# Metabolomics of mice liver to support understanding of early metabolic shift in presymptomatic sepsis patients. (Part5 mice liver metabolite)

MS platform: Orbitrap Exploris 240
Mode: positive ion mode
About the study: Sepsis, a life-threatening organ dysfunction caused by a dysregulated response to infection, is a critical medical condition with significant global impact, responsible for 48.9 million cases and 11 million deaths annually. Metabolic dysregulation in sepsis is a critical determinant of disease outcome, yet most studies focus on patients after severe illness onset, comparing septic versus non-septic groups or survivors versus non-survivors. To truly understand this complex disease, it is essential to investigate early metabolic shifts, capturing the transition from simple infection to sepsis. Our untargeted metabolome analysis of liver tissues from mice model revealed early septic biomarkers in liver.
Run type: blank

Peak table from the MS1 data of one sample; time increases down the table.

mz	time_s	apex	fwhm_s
532.710	592	6.4e4	9
144.983	592	6.3e4	5
301.237	593	1.3e5	4
513.388	593	9.9e4	11
472.781	593	7.2e4	11
311.219	594	1.4e5	5
600.698	594	9.2e4	18
637.469	594	8.0e4	7
315.253	594	7.8e4	7
220.935	594	7.1e4	10
230.183	594	6.3e4	5
113.096	594	6.2e4	4
289.237	594	1.8e5	5
571.931	594	1.8e5	16
233.190	594	8.8e4	9
98.079	594	7.8e4	93
315.134	594	7.5e4	16
70.065	594	6.9e4	31
564.359	594	6.9e4	15
253.216	595	1.9e5	7
355.246	595	1.0e5	3
350.947	595	8.8e4	65
289.274	595	7.1e4	18
420.319	595	6.7e4	20
229.143	595	6.2e4	4
111.080	595	5.3e4	6
276.290	596	1.2e5	4
658.475	596	9.7e4	3
253.180	596	8.4e4	22
760.463	596	8.0e4	10
333.264	596	7.2e4	3
614.448	596	1.3e5	3
365.303	596	8.1e4	9
450.306	596	7.5e4	4
103.075	596	7.5e4	5
143.107	596	6.2e4	3
503.822	597	3.4e5	3
285.243	597	3.4e5	7
521.773	597	1.9e5	5
243.195	597	1.5e5	11
350.290	597	7.9e4	3
127.075	597	7.3e4	11
571.429	598	3.0e5	18
329.211	598	1.8e5	5
356.352	598	1.5e5	3
570.422	598	1.3e5	4
242.284	598	8.6e4	3
793.594	598	6.5e4	9
207.159	598	6.4e4	13
255.158	598	6.2e4	3
526.395	598	1.4e5	3
716.438	598	8.8e4	4
491.309	598	8.6e4	8
237.221	598	8.3e4	4
347.125	598	6.7e4	5
70.073	598	6.3e4	7
371.101	599	3.7e5	4
480.157	599	3.6e5	4
445.120	599	3.3e5	4
297.082	599	3.0e5	4
223.064	599	2.5e5	4
167.055	599	1.9e5	3
482.369	599	1.5e5	3
438.343	599	1.4e5	3
153.127	599	8.1e4	20
394.316	599	7.7e4	3
261.242	600	9.4e4	7
491.375	600	9.4e4	11
495.224	600	8.1e4	65
343.296	600	7.6e4	12
300.290	600	7.0e4	11
291.195	600	6.9e4	8
296.899	600	6.5e4	27
358.241	601	1.5e5	7
467.875	601	8.2e4	59
361.222	601	6.8e4	3
113.096	601	6.7e4	4
187.133	601	6.1e4	15
313.310	601	5.7e4	3
359.243	601	8.6e4	30
144.983	601	6.7e4	5
400.342	602	1.2e5	5
193.159	602	7.3e4	9
323.916	602	6.7e4	16
282.204	602	5.6e4	4
353.230	603	3.5e5	9
294.240	603	2.9e5	4
367.251	603	1.9e5	5
565.855	603	1.0e5	5
348.275	603	8.6e4	7
548.452	603	7.7e4	29
199.133	603	7.4e4	9
287.270	603	6.6e4	9
287.149	603	5.8e4	7
256.300	603	5.7e4	7
549.918	603	1.4e5	22
398.233	603	1.1e5	3
482.405	604	8.4e4	47
249.206	604	7.3e4	36
230.183	604	6.8e4	8
